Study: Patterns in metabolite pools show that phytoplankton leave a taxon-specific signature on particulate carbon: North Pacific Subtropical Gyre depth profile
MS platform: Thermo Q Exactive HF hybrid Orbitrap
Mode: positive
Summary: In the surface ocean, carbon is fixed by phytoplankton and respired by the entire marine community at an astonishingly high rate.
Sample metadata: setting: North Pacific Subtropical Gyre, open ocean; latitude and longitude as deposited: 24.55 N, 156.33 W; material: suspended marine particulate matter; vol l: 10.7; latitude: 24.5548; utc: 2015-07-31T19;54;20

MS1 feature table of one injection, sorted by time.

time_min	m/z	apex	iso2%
8.67	111.044	7.3e4	-
8.67	110.060	5.2e4	-
8.67	126.055	5.1e4	-
8.68	351.217	1.2e5	-
8.69	341.211	5.3e4	-
8.70	156.991	1.4e5	-
8.75	432.239	4.8e5	3
8.75	387.181	3.6e5	-
8.75	404.207	2.7e5	-
8.75	409.163	9.5e4	-
8.75	131.035	5.8e4	-
8.75	156.991	1.3e5	-
8.76	289.180	6.5e4	-
8.77	216.096	4.9e4	-
8.78	195.102	1.8e5	-
8.78	291.196	1.7e5	-
8.78	442.245	7.7e4	-
8.78	368.243	7.0e4	-
8.78	351.217	6.6e4	-
8.78	337.237	1.6e5	-
8.78	396.275	1.0e5	-
8.78	319.227	7.9e4	-
8.78	353.232	6.2e4	-
8.78	301.216	5.6e4	-
8.79	167.070	6.3e4	-
8.80	188.564	1.3e5	-
8.80	156.991	1.3e5	-
8.81	131.035	5.3e4	-
8.82	309.206	6.7e4	-
8.85	315.196	1.5e5	-
8.85	333.206	8.8e4	-
8.85	299.201	5.8e5	-
8.85	317.211	3.2e5	-
8.86	247.170	1.8e5	-
8.86	216.095	5.1e4	-
8.86	131.035	5.0e4	-
8.88	358.259	1.8e5	-
8.88	217.105	8.4e4	-
8.88	313.201	7.0e4	-
8.88	183.175	6.9e4	-
8.88	269.211	5.9e4	-
8.89	295.191	4.9e5	-
8.89	277.180	2.1e5	-
8.89	267.159	1.8e5	-
8.89	328.249	1.4e5	-
8.89	344.243	1.1e5	-
8.89	335.183	7.5e4	-
8.89	249.185	5.7e4	-
8.89	351.217	2.8e5	-
8.89	396.275	1.0e5	-
8.89	373.199	5.4e4	-
8.89	287.222	5.0e4	-
8.90	293.211	6.4e5	-
8.90	127.039	6.1e5	-
8.90	275.201	5.6e5	-
8.90	111.044	1.5e5	-
8.90	107.086	6.5e4	-
8.91	322.151	2.4e5	-
8.91	207.109	8.6e4	-
8.91	95.050	3.0e5	-
8.91	283.191	9.9e4	-
8.91	273.185	5.4e4	-
8.92	224.012	2.8e5	-
8.92	213.185	1.1e5	-
8.92	141.047	9.8e4	-
8.92	309.206	8.6e4	-
8.92	271.227	8.2e4	-
8.92	235.133	7.1e4	-
8.92	191.180	6.2e4	-
8.92	253.216	6.1e4	-
8.93	370.296	7.7e4	-
8.94	307.227	2.7e5	-
8.94	325.238	1.8e5	-
8.94	442.245	1.5e5	-
8.94	192.096	3.1e5	-
8.94	193.102	1.1e5	-
8.95	135.097	3.5e5	-
8.95	359.243	2.6e5	-
8.95	313.179	1.5e5	-
8.95	134.090	6.5e4	-
8.95	131.035	5.7e4	-
8.95	419.243	5.1e4	-
8.96	307.097	1.1e5	-
8.96	268.180	5.7e4	-
8.97	188.564	1.1e5	-
9.00	315.196	1.5e5	-
9.00	188.564	1.3e5	-
9.00	216.096	5.3e4	-
9.00	136.062	6.9e5	2
9.00	127.039	6.8e5	-
9.00	95.050	3.2e5	-
9.00	141.047	1.5e5	-
9.00	195.123	1.3e5	-
9.00	110.060	5.9e4	-
9.00	131.035	5.9e4	-
9.01	156.991	1.3e5	-
9.03	111.021	3.0e5	-
9.03	131.035	5.8e4	-
9.03	283.191	8.7e4	-
9.03	396.275	5.9e4	-
